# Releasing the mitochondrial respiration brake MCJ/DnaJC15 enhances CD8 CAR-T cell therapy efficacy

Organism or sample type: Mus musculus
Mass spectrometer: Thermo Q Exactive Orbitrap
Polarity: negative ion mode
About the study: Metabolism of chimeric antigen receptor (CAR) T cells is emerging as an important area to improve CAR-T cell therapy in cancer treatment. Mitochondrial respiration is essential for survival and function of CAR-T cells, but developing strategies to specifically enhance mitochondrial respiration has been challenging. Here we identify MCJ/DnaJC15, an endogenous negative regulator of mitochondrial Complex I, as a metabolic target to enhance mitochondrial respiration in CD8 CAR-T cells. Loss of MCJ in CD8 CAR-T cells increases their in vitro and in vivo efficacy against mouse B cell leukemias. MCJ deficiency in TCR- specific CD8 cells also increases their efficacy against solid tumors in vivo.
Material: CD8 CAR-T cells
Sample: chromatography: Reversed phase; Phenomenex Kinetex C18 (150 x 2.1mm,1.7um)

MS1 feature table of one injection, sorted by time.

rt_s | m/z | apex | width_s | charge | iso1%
154 | 785.516 | 6.7e4 | 4 | - | -
154 | 367.273 | 6.0e4 | 2 | - | -
154 | 611.384 | 1.9e5 | 20 | - | -
154 | 321.174 | 1.0e5 | 2 | - | -
154 | 171.139 | 9.6e4 | 4 | - | -
154 | 173.118 | 8.5e4 | 25 | - | -
154 | 236.971 | 8.2e4 | 4 | - | -
154 | 716.524 | 7.6e4 | 3 | - | -
154 | 459.351 | 7.6e4 | 5 | - | -
154 | 846.513 | 7.3e4 | 2 | - | -
154 | 495.095 | 7.2e4 | 2 | - | -
154 | 83.025 | 6.7e4 | 3 | - | -
154 | 687.579 | 1.1e5 | 5 | - | -
154 | 759.501 | 9.5e4 | 15 | - | -
154 | 153.092 | 9.5e4 | 8 | - | -
154 | 245.103 | 8.0e4 | 21 | - | -
154 | 821.534 | 1.7e5 | 13 | - | -
154 | 257.103 | 1.0e5 | 17 | - | -
154 | 99.045 | 9.9e4 | 3 | - | -
154 | 669.299 | 7.6e4 | 3 | - | -
154 | 261.985 | 6.3e4 | 1 | - | -
155 | 213.186 | 5.4e5 | 2 | 1 | 17
155 | 267.144 | 7.3e4 | 2 | - | -
155 | 535.403 | 2.4e5 | 1 | - | -
155 | 201.077 | 1.1e5 | 33 | - | -
155 | 201.113 | 8.9e4 | 14 | - | -
155 | 375.269 | 7.5e4 | 2 | - | -
155 | 795.518 | 3.4e5 | 11 | 1 | 46
155 | 543.482 | 3.3e5 | 5 | 1 | 42
155 | 375.309 | 2.4e5 | 4 | - | -
155 | 589.336 | 2.1e5 | 7 | - | -
155 | 233.155 | 2.0e5 | 11 | - | -
155 | 297.134 | 9.9e4 | 8 | - | -
155 | 199.090 | 9.5e4 | 4 | - | -
155 | 213.150 | 7.9e4 | 4 | - | -
155 | 615.360 | 6.6e4 | 2 | - | -
155 | 339.290 | 4.3e5 | 2 | - | -
155 | 857.519 | 2.2e5 | 18 | - | -
155 | 545.407 | 1.1e5 | 32 | - | -
155 | 351.231 | 9.4e4 | 16 | - | -
